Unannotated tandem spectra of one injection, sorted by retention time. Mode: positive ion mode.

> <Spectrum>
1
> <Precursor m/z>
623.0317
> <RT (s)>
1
289.932|465, 331.944|859, 333.939|358, 351.954|358
353.946|430, 393.965|1522, 413.971|1381, 415.966|1006
455.981|1507, 457.979|460, 475.992|1662, 477.985|2986
478.987|363, 540.004|8670, 541.003|858, 558.014|2852
623.032|10000
//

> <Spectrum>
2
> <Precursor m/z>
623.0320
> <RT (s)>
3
289.931|418, 331.942|720, 351.952|388, 393.963|1490
413.971|720, 415.967|1186, 455.982|1343, 475.989|1523
477.985|2669, 540.005|7917, 541.003|723, 558.014|2559
623.032|10000
//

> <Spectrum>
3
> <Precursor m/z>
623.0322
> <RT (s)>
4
125.967|436, 289.930|409, 331.942|885, 351.950|506
353.945|403, 393.963|1555, 413.969|1106, 415.967|1438
455.981|1314, 457.977|602, 475.988|1866, 477.986|3077
540.003|7968, 541.006|866, 558.015|2450, 623.031|10000
//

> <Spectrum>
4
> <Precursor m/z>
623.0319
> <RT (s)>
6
289.930|599, 291.926|460, 331.945|822, 351.948|723
393.964|1749, 413.973|888, 415.968|1160, 455.982|1360
457.978|434, 475.992|1307, 477.985|3213, 540.003|7408
541.010|813, 558.016|2406, 623.031|10000
//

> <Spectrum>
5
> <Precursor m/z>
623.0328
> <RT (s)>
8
125.967|421, 269.923|497, 289.932|522, 290.916|541
331.942|1119, 351.950|772, 393.963|1685, 395.960|420
413.969|1174, 415.967|1295, 455.984|1615, 457.980|479
475.993|1920, 477.986|3061, 540.004|9368, 541.008|1070
558.014|2559, 623.033|10000
//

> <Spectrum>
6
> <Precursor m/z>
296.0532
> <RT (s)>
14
86.067|2421, 104.079|10000, 105.083|477, 236.976|2394
296.053|1146
//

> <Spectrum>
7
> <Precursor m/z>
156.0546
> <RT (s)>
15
81.014|1214, 82.022|2406, 83.030|5278, 84.032|466
84.053|515, 93.015|4595, 94.019|508, 95.032|1581
110.045|10000, 111.028|2230
//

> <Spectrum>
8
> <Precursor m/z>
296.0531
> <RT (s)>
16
71.042|318, 86.067|2893, 104.079|10000, 105.083|468
117.980|1047, 161.045|445, 161.973|2585, 162.976|327
212.111|604, 230.123|2180, 231.127|337, 236.976|3157
258.118|862, 276.127|399, 296.053|1238
//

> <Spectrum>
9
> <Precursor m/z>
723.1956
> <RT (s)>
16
248.881|1406, 296.053|406, 381.071|10000, 382.074|1553
383.070|1038
//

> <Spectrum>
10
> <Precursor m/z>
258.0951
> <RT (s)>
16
86.067|2211, 98.956|1230, 104.080|4670, 124.014|10000
124.975|8936, 125.016|770, 166.042|1117, 184.053|5132
185.057|336, 258.093|427
//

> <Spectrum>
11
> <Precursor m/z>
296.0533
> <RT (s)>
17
71.042|353, 86.067|2869, 104.080|10000, 105.081|403
117.980|884, 161.048|323, 161.974|3381, 163.973|315
212.110|710, 230.122|1522, 236.976|2571, 258.120|693
276.130|365, 296.053|975
//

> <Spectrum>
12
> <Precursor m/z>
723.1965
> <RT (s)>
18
248.881|491, 381.071|10000, 382.074|1650, 383.071|1025
//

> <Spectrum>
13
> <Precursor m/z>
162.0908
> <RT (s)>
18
70.032|448, 84.016|592, 84.050|438, 84.998|5146
102.064|5190, 103.012|5742, 162.090|10000
//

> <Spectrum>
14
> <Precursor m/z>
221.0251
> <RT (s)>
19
84.015|1635, 84.050|1663, 86.066|2253, 96.015|1732
102.027|1766, 104.080|10000, 105.085|1002, 108.041|1523
118.060|9849, 120.055|3464, 124.048|1141, 130.024|980
140.048|1774, 144.078|2852, 158.059|1071, 188.071|2086
203.101|1085, 206.085|1669
//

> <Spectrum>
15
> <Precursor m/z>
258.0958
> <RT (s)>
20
86.067|2549, 98.956|1395, 104.080|6709, 124.014|10000
124.975|9780, 125.017|554, 166.042|1427, 184.054|5679
258.095|533
//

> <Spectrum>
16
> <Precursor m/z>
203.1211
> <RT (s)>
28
69.036|731, 84.013|545, 86.067|10000, 87.070|545
98.068|2087, 102.027|639, 115.027|897, 116.045|660
117.041|522, 118.039|4219, 130.041|823, 132.057|653
132.077|874, 142.042|653, 143.050|1278, 144.058|959
146.036|2729, 158.096|7959
//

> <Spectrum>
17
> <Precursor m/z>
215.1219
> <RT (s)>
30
70.033|3447, 72.049|4473, 95.033|315, 116.044|10000
117.049|330
//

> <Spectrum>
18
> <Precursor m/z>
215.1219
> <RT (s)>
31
70.034|3379, 72.049|5156, 86.067|317, 95.033|355
116.045|10000, 117.049|406
//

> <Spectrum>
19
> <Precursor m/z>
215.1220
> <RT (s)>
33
70.034|3123, 72.049|4973, 86.067|365, 116.044|10000
117.048|365, 213.051|351
//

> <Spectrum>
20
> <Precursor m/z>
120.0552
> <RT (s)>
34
65.006|484, 77.008|6597, 78.010|565, 91.026|5083
92.029|427, 95.020|2213, 102.018|881, 103.027|10000
104.031|1514, 105.017|2617, 106.021|429, 118.041|820
120.055|1433
//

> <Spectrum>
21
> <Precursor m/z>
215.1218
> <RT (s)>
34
70.033|3679, 72.049|2729, 86.067|783, 116.045|10000
//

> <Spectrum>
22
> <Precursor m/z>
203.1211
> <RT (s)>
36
86.067|8848, 88.010|1044, 98.067|1808, 102.027|927
115.028|2285, 117.032|1450, 118.039|10000, 130.040|1710
132.056|2439, 132.077|3279, 142.040|2023, 143.050|3567
144.057|2324, 146.037|7085, 158.095|7324, 159.070|1321
170.040|1932, 188.052|1758
//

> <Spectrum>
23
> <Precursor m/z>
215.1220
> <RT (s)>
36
70.033|3315, 72.049|3081, 86.067|1051, 112.087|342
116.044|10000
//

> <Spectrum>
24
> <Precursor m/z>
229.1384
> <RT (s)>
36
69.039|331, 70.034|4539, 72.049|3083, 74.029|356
84.015|370, 84.050|457, 84.998|1729, 86.067|7437
110.044|615, 116.045|10000, 117.046|428, 141.077|384
173.050|379, 185.052|2080, 186.060|643, 199.069|526
227.123|335, 229.141|393
//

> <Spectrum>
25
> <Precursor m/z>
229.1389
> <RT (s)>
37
69.038|388, 70.033|4563, 72.049|4163, 74.028|360
84.014|536, 84.999|2094, 86.067|7437, 87.070|521
116.045|10000, 117.049|363, 141.081|393, 185.052|2313
186.060|599, 199.067|406
//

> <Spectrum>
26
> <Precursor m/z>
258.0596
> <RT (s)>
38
83.031|3674, 84.015|9800, 86.067|9839, 98.955|1589
104.080|6553, 110.042|1149, 124.014|5327, 124.975|10000
128.046|2299, 129.042|1741, 132.077|4319, 152.085|1066
166.043|1929, 184.053|4761, 196.127|2159, 197.110|3069
214.126|2111, 242.135|4043
//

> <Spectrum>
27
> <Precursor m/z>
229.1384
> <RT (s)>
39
69.038|471, 70.033|4424, 72.049|2462, 84.014|392
84.051|407, 84.998|2076, 86.067|7114, 87.072|339
110.043|336, 116.045|10000, 117.047|359, 185.052|2209
186.060|654, 199.070|339, 211.070|363
//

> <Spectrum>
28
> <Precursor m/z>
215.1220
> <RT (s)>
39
70.034|2607, 71.038|320, 72.049|3215, 86.068|1326
94.036|357, 98.957|351, 110.045|934, 116.045|10000
117.048|773, 155.013|366, 156.023|323, 172.115|357
173.086|307, 199.039|416
//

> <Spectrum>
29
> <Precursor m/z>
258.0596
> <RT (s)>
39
83.030|3247, 84.014|10000, 86.067|9722, 98.956|1361
101.044|742, 104.080|5010, 110.043|708, 124.014|5962
124.975|7104, 128.046|964, 132.077|3867, 140.046|1049
166.039|912, 184.054|4160, 196.125|2319, 197.110|2773
214.129|1163, 242.136|3293
//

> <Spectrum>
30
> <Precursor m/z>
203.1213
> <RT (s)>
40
86.067|10000, 91.026|1103, 115.028|1943, 117.033|1394
118.039|9751, 130.040|1716, 132.056|2292, 132.078|2108
142.041|2493, 143.050|4331, 144.057|4102, 146.036|6699
147.040|602, 155.037|749, 158.097|754, 159.070|1603
170.040|914, 188.053|894
//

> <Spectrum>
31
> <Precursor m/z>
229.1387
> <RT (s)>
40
69.038|508, 70.033|4001, 72.049|1652, 84.051|311
84.999|1427, 86.067|6270, 110.045|320, 116.045|10000
117.047|387, 185.052|1024, 186.061|341
//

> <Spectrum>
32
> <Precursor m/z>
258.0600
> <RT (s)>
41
83.031|3154, 84.015|9570, 84.049|1065, 86.067|10000
104.080|4971, 110.044|1215, 124.015|4834, 124.975|7588
128.045|1176, 129.040|1019, 132.077|3882, 140.048|1164
166.043|1631, 184.054|5645, 196.124|1427, 197.111|2749
214.129|1187, 242.134|3582
//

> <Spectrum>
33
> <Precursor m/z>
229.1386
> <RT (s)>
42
69.038|545, 70.034|4341, 72.049|2087, 74.030|305
84.999|1693, 86.067|7646, 110.045|342, 116.045|10000
117.047|456, 185.052|708
//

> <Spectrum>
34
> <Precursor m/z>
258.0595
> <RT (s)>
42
83.030|2377, 84.015|8716, 86.067|10000, 98.956|1329
102.027|1196, 104.080|7051, 124.014|7383, 124.975|9307
128.046|2308, 129.041|1069, 132.078|4673, 140.047|1602
166.042|2115, 184.054|7603, 196.126|1624, 197.111|2250
214.129|1898, 242.135|2644
//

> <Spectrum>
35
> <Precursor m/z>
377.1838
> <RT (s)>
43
86.067|411, 114.066|418, 116.044|1339, 150.069|1431
180.082|736, 185.079|359, 198.094|2026, 199.100|569
215.122|607, 216.106|10000, 217.110|1218, 234.118|432
242.087|616, 293.137|3496, 294.140|474, 341.162|3015
342.165|571, 359.172|629
//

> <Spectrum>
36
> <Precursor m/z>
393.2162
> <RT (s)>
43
86.066|818, 150.069|937, 164.086|2673, 194.098|808
196.079|700, 196.115|1057, 212.111|2338, 216.106|1051
230.123|10000, 231.126|1040, 263.161|674, 307.154|2057
309.169|4763, 310.172|895, 311.149|1066, 339.182|870
355.178|1610, 357.193|1716
//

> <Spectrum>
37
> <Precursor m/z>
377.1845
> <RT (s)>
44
86.067|444, 116.044|1302, 150.069|1500, 180.082|854
184.077|388, 185.080|386, 198.094|1942, 199.101|760
215.121|822, 216.106|10000, 217.110|1326, 234.118|393
242.088|539, 293.137|3379, 294.142|573, 323.147|479
341.161|3274, 359.171|673
//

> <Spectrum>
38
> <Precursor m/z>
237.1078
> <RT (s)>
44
103.026|1621, 105.042|540, 117.032|311, 120.055|10000
121.057|382, 130.040|572, 132.057|1857, 192.082|577
//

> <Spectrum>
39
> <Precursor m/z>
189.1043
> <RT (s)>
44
84.051|926, 86.067|6001, 91.025|885, 115.029|3960
116.030|983, 117.031|2037, 118.039|10000, 119.043|750
128.025|934, 132.077|1152, 139.022|2693, 142.041|2402
143.050|6553, 144.057|2191, 146.037|2778, 152.030|696
155.039|764, 170.041|1539
//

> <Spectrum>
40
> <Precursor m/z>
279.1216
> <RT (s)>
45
91.025|1803, 116.045|1448, 119.023|2415, 120.054|345
136.052|10000, 137.055|392, 141.079|356, 169.113|382
215.121|381
//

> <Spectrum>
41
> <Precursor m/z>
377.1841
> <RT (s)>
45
86.067|452, 116.045|1196, 150.069|1439, 180.082|801
184.076|387, 198.094|1598, 199.100|590, 215.123|789
216.106|10000, 217.109|897, 234.119|452, 242.088|630
293.137|3511, 294.140|379, 323.150|425, 341.161|3159
342.164|434, 359.171|812
//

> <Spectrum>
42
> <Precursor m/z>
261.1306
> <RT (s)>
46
84.015|10000, 84.050|677, 84.998|679, 86.067|6060
87.070|703, 102.027|3367, 120.056|1031, 128.044|757
130.025|634, 132.058|679, 132.077|4463, 140.046|1622
144.059|656, 146.037|671, 159.068|697, 197.111|3032
203.063|615, 214.125|1016
//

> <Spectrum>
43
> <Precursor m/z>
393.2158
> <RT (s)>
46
86.067|1168, 116.045|726, 150.069|980, 164.086|2661
194.099|880, 196.115|854, 198.094|701, 212.111|2500
216.106|966, 230.123|10000, 231.126|1016, 307.154|2240
309.170|3643, 310.173|685, 311.150|586, 339.182|741
355.177|1846, 357.194|1290
//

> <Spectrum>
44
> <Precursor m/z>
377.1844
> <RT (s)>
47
86.066|356, 116.045|1024, 150.068|1418, 180.082|922
184.077|326, 198.094|2015, 199.101|492, 215.121|618
216.106|10000, 217.109|1038, 234.118|483, 242.087|695
293.137|3994, 294.141|516, 323.149|508, 341.162|2900
342.161|485, 359.174|906
//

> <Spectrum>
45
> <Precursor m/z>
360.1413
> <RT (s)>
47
72.049|1830, 84.999|10000, 86.067|6387, 97.001|2400
109.001|1741, 110.045|2144, 116.044|2825, 127.014|6567
129.078|3833, 133.038|1359, 145.026|8057, 163.037|1362
175.100|1262, 183.132|1281, 185.146|2563, 200.109|3779
229.140|1323, 245.097|1259
//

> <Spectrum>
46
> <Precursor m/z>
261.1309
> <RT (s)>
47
70.033|889, 84.015|10000, 84.051|1140, 86.067|6836
102.027|3086, 110.046|1052, 116.044|979, 120.055|1920
128.046|1533, 132.079|4014, 140.049|2328, 146.039|878
152.084|909, 154.064|1021, 170.041|1024, 197.111|3237
203.062|1101, 214.125|1738
//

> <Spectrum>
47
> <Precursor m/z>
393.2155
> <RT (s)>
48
86.067|844, 116.045|773, 128.083|491, 150.069|843
164.086|2593, 194.100|681, 196.115|666, 198.094|574
212.110|2026, 216.106|1113, 230.123|10000, 231.126|1267
307.154|2444, 309.170|3938, 310.173|687, 339.181|601
355.177|1833, 357.194|1251
//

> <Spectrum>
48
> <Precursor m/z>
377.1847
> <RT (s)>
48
86.067|504, 116.045|912, 150.069|1519, 180.082|848
184.078|474, 198.094|2252, 199.101|480, 215.122|709
216.106|10000, 217.109|931, 234.117|423, 242.086|607
293.137|3076, 294.140|505, 323.150|438, 341.160|2900
342.164|424, 359.171|632
//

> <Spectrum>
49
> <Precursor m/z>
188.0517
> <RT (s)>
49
91.025|2279, 115.028|4277, 117.033|1831, 118.039|10000
134.041|438, 139.021|1667, 140.028|709, 142.041|2808
143.049|6333, 144.023|544, 144.056|2196, 145.057|465
146.037|3367, 152.030|513, 155.037|674, 161.061|1172
170.041|2061, 171.046|735
//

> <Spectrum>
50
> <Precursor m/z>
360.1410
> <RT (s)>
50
84.051|3889, 84.999|10000, 86.067|6909, 97.001|3293
99.017|1871, 109.002|2117, 110.044|1381, 116.046|1803
127.014|8540, 129.078|4841, 136.051|1150, 145.026|8589
163.040|2295, 185.145|1814, 199.161|1207, 200.110|4998
229.139|1573, 358.190|1553
//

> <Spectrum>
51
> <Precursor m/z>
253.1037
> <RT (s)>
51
91.027|451, 103.026|627, 105.043|321, 120.055|10000
121.039|994, 121.055|565, 124.017|427, 130.073|2319
131.024|405, 132.057|392, 144.058|536, 149.033|553
153.080|327, 166.065|2000, 192.071|1605, 193.070|505
//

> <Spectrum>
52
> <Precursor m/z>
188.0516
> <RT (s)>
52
91.025|1951, 107.033|860, 115.028|3992, 117.035|1487
118.039|10000, 119.041|572, 134.046|1047, 139.022|1041
142.042|2056, 143.050|8125, 144.021|510, 144.057|2922
145.058|464, 146.037|2700, 152.031|638, 155.037|745
161.060|1537, 170.043|2100
//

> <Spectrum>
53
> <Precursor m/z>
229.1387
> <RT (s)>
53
69.038|474, 70.033|4871, 72.049|1224, 86.067|6309
116.045|10000, 117.049|426
//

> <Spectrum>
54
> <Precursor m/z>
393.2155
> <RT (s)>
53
116.045|936, 150.069|1097, 164.086|2869, 182.098|543
194.099|753, 196.115|847, 198.094|840, 210.094|539
212.111|2267, 216.106|1770, 230.123|10000, 231.127|1256
307.154|2808, 309.170|4143, 310.173|695, 339.182|818
355.177|2466, 357.193|1367
//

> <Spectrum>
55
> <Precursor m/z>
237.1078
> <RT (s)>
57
91.026|655, 103.027|781, 105.043|1281, 107.023|439
115.027|353, 117.031|862, 120.055|10000, 121.041|495
121.057|662, 130.041|719, 131.024|408, 132.056|5371
133.061|804, 135.056|495, 137.024|338, 149.036|396
166.065|1237, 192.083|1897
//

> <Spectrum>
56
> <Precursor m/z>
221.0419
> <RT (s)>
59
81.026|330, 103.026|411, 105.006|681, 107.033|2581
108.041|7163, 109.043|349, 120.056|3223, 123.065|418
159.058|721, 168.036|380, 169.042|646, 170.050|556
185.063|8828, 186.070|10000, 187.073|472, 221.042|2411
//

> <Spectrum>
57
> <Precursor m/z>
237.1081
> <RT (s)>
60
103.027|1255, 105.043|1230, 117.031|578, 119.046|549
120.055|10000, 121.039|402, 121.058|744, 130.040|588
131.024|540, 132.056|4370, 133.060|419, 149.036|311
166.065|1163, 192.082|1414
//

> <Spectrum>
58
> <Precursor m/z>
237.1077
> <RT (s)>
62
91.026|317, 103.027|977, 105.042|1158, 117.031|630
119.048|323, 120.055|10000, 121.057|624, 130.041|713
132.056|3975, 166.065|1453, 192.083|1219
//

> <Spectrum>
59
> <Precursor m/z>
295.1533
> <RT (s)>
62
84.015|427, 86.067|1483, 91.026|590, 98.947|324
119.023|1031, 120.055|2646, 136.040|10000, 137.051|430
147.020|305, 164.072|1682, 165.037|456, 166.065|787
230.122|336, 231.100|324
//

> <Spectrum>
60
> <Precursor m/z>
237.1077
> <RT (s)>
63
91.026|457, 103.027|1069, 105.042|1366, 117.031|852
120.055|10000, 121.039|332, 121.057|778, 130.041|764
131.024|358, 132.056|4919, 133.060|512, 135.058|488
149.038|386, 166.066|1310, 192.083|1372
//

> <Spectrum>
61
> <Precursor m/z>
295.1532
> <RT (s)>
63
84.015|636, 86.067|1559, 91.026|1436, 98.948|328
119.023|2289, 120.055|2957, 123.019|315, 136.040|10000
137.055|573, 164.072|1859, 165.031|452, 166.064|981
230.124|433
//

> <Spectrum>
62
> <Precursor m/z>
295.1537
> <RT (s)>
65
84.015|623, 86.067|1247, 91.026|815, 119.023|1002
120.056|2404, 136.039|10000, 137.053|752, 164.072|1559
165.033|321, 166.066|966, 231.096|323
//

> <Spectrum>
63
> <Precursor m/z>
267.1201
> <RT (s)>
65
74.029|1017, 91.026|452, 98.947|513, 103.028|596
105.006|369, 110.045|580, 120.055|10000, 121.060|630
122.045|779, 129.079|448, 130.039|421, 136.038|3918
137.040|461, 144.024|605, 149.041|488, 166.066|1431
//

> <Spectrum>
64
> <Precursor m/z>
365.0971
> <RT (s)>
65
98.949|488, 110.044|789, 116.042|391, 120.054|844
129.077|470, 132.078|319, 136.051|468, 146.040|380
149.036|319, 164.087|305, 188.051|411, 193.065|10000
194.068|1256, 196.047|319, 200.113|327, 203.034|1492
223.137|301, 365.095|4619
//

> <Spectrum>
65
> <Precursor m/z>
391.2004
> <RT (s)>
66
116.044|864, 150.069|1901, 164.086|1576, 182.098|786
194.099|541, 198.094|950, 210.095|590, 212.111|1720
216.106|2639, 229.138|557, 230.123|10000, 231.126|1224
307.154|3096, 308.157|550, 309.170|3923, 339.181|794
355.177|2583, 357.193|1059
//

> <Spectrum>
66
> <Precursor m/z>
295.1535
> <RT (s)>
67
84.014|438, 86.067|1849, 91.025|881, 102.029|353
119.023|988, 120.056|3296, 121.058|359, 136.040|10000
137.043|480, 164.072|1818, 165.033|470, 166.066|917
231.098|382
//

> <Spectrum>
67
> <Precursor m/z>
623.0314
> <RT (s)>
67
289.930|454, 331.947|797, 351.952|658, 373.959|366
393.963|1791, 413.971|1203, 415.965|1115, 455.983|1452
457.973|562, 475.989|1763, 477.986|3233, 540.004|8198
541.006|758, 558.015|2840, 623.031|10000
//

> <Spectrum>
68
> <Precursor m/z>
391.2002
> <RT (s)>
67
116.044|962, 150.069|2065, 164.086|1938, 182.098|569
194.098|685, 198.094|997, 210.095|662, 212.111|2157
216.106|2634, 229.139|599, 230.122|10000, 231.126|1184
307.154|3025, 309.170|3438, 339.182|951, 355.177|2537
357.192|911, 373.189|554
//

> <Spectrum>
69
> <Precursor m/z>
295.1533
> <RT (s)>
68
84.014|471, 86.066|1288, 91.025|775, 119.023|1061
120.055|2466, 136.039|10000, 137.053|324, 164.072|1232
165.035|434, 166.065|812
//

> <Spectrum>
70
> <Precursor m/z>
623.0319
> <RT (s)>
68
269.924|422, 289.931|532, 331.944|703, 351.953|667
393.964|1507, 413.970|1054, 415.967|1253, 455.981|1432
475.991|1711, 477.984|3123, 540.005|8707, 541.008|724
558.014|2682, 623.032|10000
//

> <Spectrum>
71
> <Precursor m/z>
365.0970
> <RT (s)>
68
110.043|387, 120.055|619, 136.051|462, 150.070|317
158.059|326, 193.065|10000, 194.068|947, 195.076|367
198.056|329, 200.110|339, 203.034|1533, 365.098|3469
//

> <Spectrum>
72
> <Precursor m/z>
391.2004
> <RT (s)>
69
116.045|878, 150.069|1576, 164.086|1687, 180.082|599
182.098|657, 194.099|640, 198.095|880, 210.094|521
212.111|2003, 216.106|2561, 230.123|10000, 231.126|1057
307.154|2786, 309.170|3167, 339.181|688, 355.177|2306
357.193|911, 373.189|532
//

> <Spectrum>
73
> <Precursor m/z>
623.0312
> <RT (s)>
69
269.923|392, 331.943|947, 351.952|698, 373.956|408
393.965|1825, 395.961|399, 413.971|1050, 415.967|1308
455.983|1361, 457.977|487, 475.990|1582, 477.986|3593
540.003|8228, 541.006|943, 558.017|2559, 623.031|10000
//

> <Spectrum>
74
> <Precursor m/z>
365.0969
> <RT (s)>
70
110.047|435, 120.056|745, 150.013|307, 150.069|338
186.092|523, 193.065|10000, 194.069|765, 195.074|356
200.109|377, 203.034|1202, 221.017|303, 365.095|2947
//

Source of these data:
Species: Tricholoma pardinum
Acquired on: impact HD
Setting: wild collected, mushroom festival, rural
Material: mushroom fruiting body tissue
Extract: methanol
Title: Mount Pisgah Mushrooms 2019 Samples
